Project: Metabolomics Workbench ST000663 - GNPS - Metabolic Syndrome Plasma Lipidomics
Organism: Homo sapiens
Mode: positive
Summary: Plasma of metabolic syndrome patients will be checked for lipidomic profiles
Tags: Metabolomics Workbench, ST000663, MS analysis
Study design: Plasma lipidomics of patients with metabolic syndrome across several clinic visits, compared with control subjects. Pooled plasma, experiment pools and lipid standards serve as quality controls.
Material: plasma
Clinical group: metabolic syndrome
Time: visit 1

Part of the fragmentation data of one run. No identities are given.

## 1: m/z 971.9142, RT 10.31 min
88.114 = 999; 89.117 = 237; 102.129 = 319; 116.145 = 370; 604.539 = 75; 672.473 = 61; 846.558 = 62; 906.642 = 111; 936.686 = 86; 968.774 = 106

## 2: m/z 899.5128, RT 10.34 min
575.501 = 176; 599.502 = 840; 600.505 = 341; 601.517 = 999; 602.521 = 390; 603.533 = 338; 604.536 = 132; 625.517 = 210; 881.756 = 312; 882.758 = 265

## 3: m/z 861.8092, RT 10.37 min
561.487 = 491; 562.490 = 792; 563.501 = 599; 564.505 = 999; 576.505 = 518; 587.501 = 281; 588.505 = 600; 601.515 = 386; 602.520 = 828; 604.534 = 334

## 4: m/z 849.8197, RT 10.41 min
549.487 = 435; 550.490 = 662; 551.501 = 371; 552.505 = 580; 575.501 = 680; 576.504 = 999; 577.516 = 235; 578.520 = 419; 603.534 = 97; 604.537 = 223

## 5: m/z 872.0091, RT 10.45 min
184.074 = 187; 250.255 = 75; 369.355 = 160; 369.389 = 46; 572.584 = 370; 600.603 = 291; 784.594 = 999; 854.830 = 70; 854.847 = 209

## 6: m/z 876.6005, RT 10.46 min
575.502 = 407; 576.505 = 933; 577.513 = 761; 578.521 = 842; 579.524 = 386; 601.518 = 374; 602.521 = 999; 603.525 = 506; 858.758 = 84; 859.761 = 115

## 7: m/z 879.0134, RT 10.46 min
576.503 = 260; 577.508 = 658; 578.513 = 999; 579.518 = 973; 580.526 = 691; 581.526 = 462; 603.524 = 599; 604.527 = 859; 605.530 = 621; 861.767 = 251

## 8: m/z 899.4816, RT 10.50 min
551.498 = 550; 577.517 = 649; 579.526 = 115; 599.506 = 451; 600.515 = 114; 601.517 = 999; 603.533 = 532; 625.519 = 572; 881.752 = 215; 883.766 = 159

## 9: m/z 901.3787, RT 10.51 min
577.517 = 92; 599.502 = 220; 601.516 = 999; 602.523 = 65; 603.532 = 782; 604.538 = 48; 627.534 = 126; 883.771 = 204

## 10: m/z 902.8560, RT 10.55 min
578.522 = 161; 579.524 = 157; 600.505 = 223; 601.513 = 449; 602.521 = 793; 603.526 = 999; 604.536 = 633; 605.540 = 695; 629.538 = 205; 885.779 = 471

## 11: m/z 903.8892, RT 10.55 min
579.523 = 138; 601.510 = 274; 602.518 = 597; 603.524 = 792; 604.529 = 999; 605.538 = 677; 606.542 = 515; 629.537 = 150; 630.544 = 142; 886.782 = 441

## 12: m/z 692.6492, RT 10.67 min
369.351 = 464; 370.355 = 999; 371.358 = 613

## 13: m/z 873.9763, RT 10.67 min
574.593 = 895; 575.503 = 423; 576.492 = 575; 576.523 = 338; 578.522 = 305; 599.476 = 241; 600.514 = 587; 602.529 = 190; 786.595 = 999; 856.745 = 309

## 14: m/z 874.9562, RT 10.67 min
575.502 = 999; 577.516 = 710; 601.516 = 844; 603.540 = 118; 787.587 = 44; 839.769 = 41; 857.753 = 67

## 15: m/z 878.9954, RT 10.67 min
576.505 = 102; 577.516 = 443; 578.521 = 966; 579.524 = 999; 580.536 = 95; 581.539 = 98; 603.534 = 186; 604.536 = 651; 605.540 = 765; 861.775 = 72

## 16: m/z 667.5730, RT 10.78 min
369.352 = 780; 370.355 = 999

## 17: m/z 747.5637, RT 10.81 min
184.073 = 31; 233.217 = 25; 243.214 = 31; 247.245 = 26; 319.197 = 240; 337.196 = 18; 337.210 = 36; 369.349 = 335; 379.216 = 161; 747.559 = 999

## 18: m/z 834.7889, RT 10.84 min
369.352 = 198; 535.506 = 260; 537.522 = 999; 561.517 = 947; 563.540 = 288; 575.502 = 277; 577.504 = 180; 589.547 = 235; 774.566 = 386; 834.781 = 849

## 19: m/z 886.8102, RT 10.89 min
537.521 = 249; 563.531 = 290; 587.541 = 769; 589.553 = 999; 591.553 = 214; 599.485 = 227; 600.506 = 204; 601.522 = 444; 613.589 = 194; 869.786 = 770

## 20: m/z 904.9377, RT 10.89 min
577.517 = 228; 603.531 = 827; 605.546 = 999; 607.561 = 198; 631.563 = 285; 887.802 = 94; 901.917 = 41

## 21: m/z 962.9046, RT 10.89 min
88.114 = 53; 102.129 = 229; 641.591 = 11; 674.513 = 16; 738.640 = 24; 739.641 = 52; 945.776 = 14; 945.834 = 51; 959.794 = 14; 962.904 = 999

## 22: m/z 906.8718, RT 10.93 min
577.517 = 408; 579.532 = 136; 603.534 = 120; 604.537 = 430; 605.541 = 743; 606.551 = 652; 607.557 = 999; 609.568 = 90; 632.565 = 75; 633.579 = 350

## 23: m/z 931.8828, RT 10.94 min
602.517 = 179; 603.534 = 276; 604.537 = 477; 629.550 = 222; 630.553 = 457; 631.566 = 454; 632.567 = 999; 633.579 = 186; 634.583 = 347; 914.822 = 177

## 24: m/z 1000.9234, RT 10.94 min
88.114 = 154; 602.521 = 109; 604.528 = 80; 629.540 = 41; 630.557 = 147; 632.552 = 51; 632.578 = 51; 632.626 = 41; 634.594 = 124; 1000.920 = 999

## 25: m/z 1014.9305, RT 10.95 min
88.116 = 19; 102.128 = 176; 102.139 = 25; 907.637 = 72; 1014.930 = 999

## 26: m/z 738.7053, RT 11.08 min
88.113 = 444; 369.339 = 48; 451.297 = 56; 580.534 = 211; 630.295 = 67; 703.572 = 193; 721.496 = 58; 721.562 = 67; 721.614 = 93; 738.701 = 999

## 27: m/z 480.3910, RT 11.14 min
88.114 = 999; 89.117 = 600; 102.126 = 141; 223.072 = 208; 281.066 = 339; 283.040 = 128; 414.267 = 206; 463.149 = 54

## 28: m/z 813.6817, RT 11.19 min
184.071 = 276; 185.080 = 18; 369.358 = 29; 628.539 = 40; 716.588 = 13; 813.674 = 999

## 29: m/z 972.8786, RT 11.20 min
575.494 = 29; 601.516 = 24; 603.533 = 156; 671.603 = 19; 673.609 = 292; 675.626 = 75; 699.619 = 24; 955.846 = 16; 969.759 = 16; 972.888 = 999

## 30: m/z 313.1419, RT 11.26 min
65.040 = 137; 91.052 = 580; 149.025 = 999; 192.930 = 158

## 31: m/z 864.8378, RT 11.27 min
563.536 = 280; 565.554 = 856; 577.516 = 243; 579.533 = 46; 591.568 = 999; 593.584 = 42; 605.550 = 59; 847.810 = 142; 864.830 = 715

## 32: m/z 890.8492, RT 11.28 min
589.555 = 214; 591.567 = 999; 593.583 = 381; 603.531 = 147; 617.585 = 405; 619.602 = 124; 645.605 = 73; 873.825 = 169; 890.847 = 881

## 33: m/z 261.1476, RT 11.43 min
56.966 = 96; 98.976 = 999; 99.973 = 43; 99.984 = 128; 99.994 = 128; 140.004 = 202; 140.980 = 101; 141.034 = 202; 159.033 = 54; 159.063 = 54

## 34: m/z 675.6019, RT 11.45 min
167.998 = 49; 184.068 = 60; 224.020 = 31; 307.260 = 22; 324.186 = 45; 416.176 = 26; 434.193 = 65; 490.267 = 28; 658.489 = 32; 675.601 = 999

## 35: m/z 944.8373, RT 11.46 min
369.351 = 192; 623.570 = 244; 623.602 = 71; 643.595 = 113; 645.553 = 57; 645.613 = 374; 647.574 = 664; 649.585 = 58; 673.634 = 56; 944.846 = 999

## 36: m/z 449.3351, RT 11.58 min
59.063 = 999; 149.043 = 48; 302.998 = 68; 331.249 = 54; 363.046 = 75; 389.001 = 78; 390.953 = 58; 405.030 = 59

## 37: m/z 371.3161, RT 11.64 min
59.066 = 172; 129.056 = 528; 142.933 = 230; 166.950 = 404; 194.961 = 224; 251.022 = 355; 266.992 = 157; 268.980 = 999; 311.044 = 113; 353.321 = 301

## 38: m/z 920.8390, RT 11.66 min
369.351 = 119; 623.574 = 999; 647.571 = 69; 920.842 = 726

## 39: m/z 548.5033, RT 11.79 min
107.054 = 129; 149.058 = 384; 167.069 = 324; 419.347 = 699; 451.360 = 176; 468.390 = 116; 475.410 = 999; 489.257 = 157; 531.406 = 625; 548.497 = 503

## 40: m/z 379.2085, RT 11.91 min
149.026 = 208; 214.955 = 999; 230.990 = 115; 232.963 = 308; 258.960 = 315; 275.021 = 586; 276.925 = 126; 300.907 = 131; 319.017 = 225; 379.205 = 147

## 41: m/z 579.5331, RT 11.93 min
88.110 = 27; 253.253 = 25; 415.274 = 22; 459.061 = 31; 459.111 = 62; 477.114 = 24; 519.119 = 33; 519.164 = 33; 519.221 = 62; 579.534 = 999

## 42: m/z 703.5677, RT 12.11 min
184.073 = 55; 247.130 = 32; 335.220 = 53; 563.440 = 36; 614.468 = 45; 615.473 = 220; 632.477 = 33; 685.554 = 141; 686.556 = 34; 703.564 = 999

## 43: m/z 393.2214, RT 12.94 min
71.087 = 50; 121.029 = 62; 149.023 = 999; 150.027 = 820; 151.028 = 454; 167.034 = 91; 168.039 = 64; 272.938 = 148; 281.166 = 50; 332.956 = 45

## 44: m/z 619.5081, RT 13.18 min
297.148 = 205; 395.250 = 24; 537.392 = 130; 559.106 = 25; 559.238 = 33; 559.263 = 25; 562.437 = 51; 563.442 = 204; 578.327 = 44; 619.507 = 999

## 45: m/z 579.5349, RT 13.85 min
253.249 = 15; 413.262 = 9; 415.276 = 7; 519.221 = 16; 519.257 = 36; 579.534 = 999

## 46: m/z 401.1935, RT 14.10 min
59.064 = 21; 88.113 = 47; 227.061 = 17; 289.068 = 112; 296.949 = 54; 296.966 = 64; 298.945 = 25; 340.959 = 42; 341.091 = 74; 401.193 = 999

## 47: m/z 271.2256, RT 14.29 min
127.956 = 506; 166.953 = 330; 168.947 = 553; 169.968 = 999; 186.959 = 233; 187.981 = 233; 210.989 = 495; 229.003 = 677; 253.222 = 339; 254.214 = 204

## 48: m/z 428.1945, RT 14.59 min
88.113 = 731; 102.130 = 999; 263.979 = 201; 307.901 = 520; 338.850 = 341; 341.938 = 183; 342.931 = 183; 356.868 = 303; 367.846 = 190; 367.922 = 190

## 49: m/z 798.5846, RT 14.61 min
149.023 = 234; 167.035 = 73; 261.149 = 60; 279.157 = 105; 391.285 = 999; 798.580 = 162

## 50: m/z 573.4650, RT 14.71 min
59.063 = 353; 88.114 = 29; 182.191 = 33; 384.338 = 55; 513.139 = 63; 513.166 = 63; 513.191 = 63; 538.332 = 48; 538.490 = 16; 573.465 = 999

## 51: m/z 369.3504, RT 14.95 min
147.115 = 64; 161.132 = 71; 164.954 = 258; 182.964 = 94; 192.962 = 88; 249.041 = 56; 266.979 = 999; 311.125 = 59; 327.080 = 40; 369.350 = 780

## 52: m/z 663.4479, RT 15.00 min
383.136 = 46; 439.198 = 99; 495.261 = 237; 495.297 = 13; 551.328 = 209; 603.268 = 44; 607.386 = 234; 663.448 = 999

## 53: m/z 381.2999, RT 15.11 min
88.113 = 44; 102.129 = 170; 103.130 = 43; 172.946 = 30; 260.960 = 190; 279.089 = 41; 280.098 = 158; 320.948 = 50; 321.006 = 58; 381.298 = 999

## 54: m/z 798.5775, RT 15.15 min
149.023 = 211; 167.034 = 70; 279.159 = 100; 391.284 = 999

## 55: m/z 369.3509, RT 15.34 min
161.132 = 40; 164.953 = 232; 182.964 = 106; 192.958 = 72; 266.979 = 999; 311.124 = 70; 352.191 = 44; 369.349 = 611

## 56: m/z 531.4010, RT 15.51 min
57.075 = 16; 105.000 = 92; 273.190 = 35; 339.071 = 19; 345.206 = 102; 357.085 = 30; 471.191 = 34; 531.407 = 999

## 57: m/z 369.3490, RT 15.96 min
147.116 = 42; 161.132 = 43; 164.954 = 243; 182.965 = 100; 192.959 = 67; 266.979 = 999; 311.123 = 47; 327.079 = 43; 369.351 = 531

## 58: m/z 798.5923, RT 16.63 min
149.023 = 220; 167.035 = 68; 261.149 = 41; 279.159 = 117; 391.284 = 999; 798.592 = 131

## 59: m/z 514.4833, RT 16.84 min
88.113 = 999; 102.131 = 54; 454.007 = 113; 514.477 = 649

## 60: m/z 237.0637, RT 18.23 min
98.976 = 999; 116.967 = 158; 158.996 = 475; 159.033 = 226; 159.068 = 48; 177.008 = 197; 177.039 = 83; 195.036 = 149; 219.020 = 59; 219.052 = 120

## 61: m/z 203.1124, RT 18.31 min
82.999 = 590; 101.010 = 999; 101.952 = 81; 119.017 = 148; 143.019 = 230; 143.055 = 409; 161.026 = 56; 161.067 = 277; 161.970 = 59; 203.113 = 85

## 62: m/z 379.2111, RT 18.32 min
149.024 = 120; 172.941 = 189; 196.941 = 114; 198.960 = 118; 214.953 = 999; 232.965 = 280; 256.962 = 273; 258.947 = 111; 258.967 = 167; 275.015 = 154
